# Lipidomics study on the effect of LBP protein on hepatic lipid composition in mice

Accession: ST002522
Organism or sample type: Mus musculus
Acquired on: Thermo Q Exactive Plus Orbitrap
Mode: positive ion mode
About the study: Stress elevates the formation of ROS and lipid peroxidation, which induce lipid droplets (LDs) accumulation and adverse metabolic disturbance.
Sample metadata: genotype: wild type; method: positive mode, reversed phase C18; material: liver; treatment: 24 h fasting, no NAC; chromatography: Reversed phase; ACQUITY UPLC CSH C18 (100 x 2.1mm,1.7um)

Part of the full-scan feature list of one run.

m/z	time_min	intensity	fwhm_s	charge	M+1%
1571.0863	8.23	4.6e6	5	1	58
835.5764	8.23	2.5e6	6	-	-
201.8954	8.27	1.7e7	10	-	-
202.3914	8.27	2.1e6	7	-	-
403.2771	8.29	4.1e6	8	-	-
403.0262	8.29	3.9e6	7	2	60
403.2929	8.29	2.0e6	8	-	-
806.4530	8.30	1.3e7	7	-	-
808.4848	8.31	4.7e6	6	-	-
201.7642	8.31	2.2e6	7	-	-
807.1577	8.31	3.7e6	5	-	-
806.6828	8.32	1.2e7	4	-	-
202.1461	8.32	4.7e6	9	-	-
301.2266	8.33	1.1e7	1	-	-
806.7078	8.33	6.4e6	8	-	-
926.5742	8.33	6.7e6	5	-	-
811.5816	8.33	4.3e6	7	-	-
807.9918	8.33	3.0e6	6	-	-
772.5252	8.33	2.3e6	4	-	-
806.1718	8.34	4.5e6	4	-	-
1546.0824	8.34	1.7e7	4	1	115
714.5054	8.34	7.8e6	5	-	-
927.5766	8.35	4.8e6	5	-	-
1509.1339	8.35	1.6e7	5	1	89
768.5519	8.35	1.9e6	12	-	-
1551.1207	8.35	1.6e6	10	-	-
1702.1239	8.37	3.8e6	6	1	117
1576.1289	8.39	4.6e6	8	1	123
1572.0929	8.39	3.1e6	10	1	77
928.5856	8.39	2.9e6	8	1	49
409.7821	8.39	1.7e6	6	-	-
1535.1486	8.40	5.4e6	5	1	93
409.5317	8.40	1.5e6	4	-	-
208.1424	8.42	1.7e7	7	2	13
208.1487	8.42	1.1e7	9	2	17
208.3931	8.42	8.7e6	7	-	-
208.3995	8.42	5.2e6	7	-	-
1512.0954	8.42	4.6e6	5	1	101
776.5774	8.42	3.5e6	7	1	49
1602.1411	8.42	2.7e6	9	1	100
792.5888	8.43	1.5e7	7	1	53
725.5547	8.43	3.4e6	7	1	49
628.4938	8.43	3.1e6	7	-	-
728.5199	8.43	2.4e6	12	-	-
864.6238	8.43	2.3e6	8	-	-
1635.1183	8.43	1.4e6	7	-	-
369.3506	8.45	4.3e6	11	-	-
844.5211	8.45	3.5e6	9	1	60
862.6227	8.45	3.3e6	6	-	-
604.4926	8.45	3.0e6	8	-	-
850.6047	8.45	2.5e6	7	-	-
952.5887	8.45	2.5e6	7	-	-
370.3538	8.45	1.9e6	9	-	-
854.5646	8.47	1.8e7	9	1	52
584.5596	8.47	3.8e6	8	1	50
1598.1127	8.50	1.5e7	6	1	96
648.5192	8.50	1.1e7	6	1	36
704.5253	8.50	9.3e6	4	1	51
752.5214	8.50	7.3e6	7	1	46
1624.1266	8.50	7.0e6	6	1	95
781.5554	8.50	2.6e6	17	-	-
814.5344	8.51	8.6e6	4	1	55
738.6462	8.51	7.0e6	4	-	-
874.7840	8.51	3.0e6	8	-	-
766.5725	8.51	2.8e6	4	-	-
520.5077	8.51	2.1e6	11	-	-
383.3296	8.51	1.7e6	9	-	-
820.5838	8.51	1.5e6	6	-	-
791.5358	8.51	1.2e6	4	-	-
1538.1121	8.53	1.6e7	4	1	95
536.1644	8.53	8.8e6	5	1	32
754.5345	8.53	7.1e6	3	-	-
630.5080	8.53	5.0e6	4	-	-
796.5837	8.53	4.8e6	4	-	-
804.5492	8.55	1.2e7	6	1	58
729.5896	8.55	1.1e7	4	1	44
1574.1132	8.55	6.7e6	4	-	-
1496.0673	8.55	3.6e6	9	1	81
762.5054	8.55	3.3e6	8	-	-
1597.1012	8.55	1.5e6	4	-	-
836.5415	8.57	5.7e6	8	1	51
301.2242	8.59	1.2e7	7	-	-
782.1722	8.59	6.4e6	8	-	-
782.9505	8.59	4.0e6	7	1	63
391.2772	8.60	3.9e6	7	-	-
391.0264	8.62	4.0e6	7	2	50
818.5657	8.62	2.3e6	12	-	-
301.2286	8.64	1.0e7	4	-	-
778.5367	8.64	2.7e6	14	-	-
386.5161	8.64	1.6e6	8	-	-
1669.1242	8.65	7.6e6	4	1	96
783.4369	8.65	2.6e6	8	-	-
630.5090	8.67	9.4e6	5	1	53
604.4931	8.67	4.9e6	3	1	61
1651.0751	8.67	1.8e7	5	1	107
865.6417	8.68	3.0e6	5	-	-
756.5533	8.68	1.7e6	6	-	-
382.0040	8.71	2.2e6	4	-	-
764.8976	8.71	2.1e6	5	-	-
764.1275	8.71	1.9e6	5	-	-
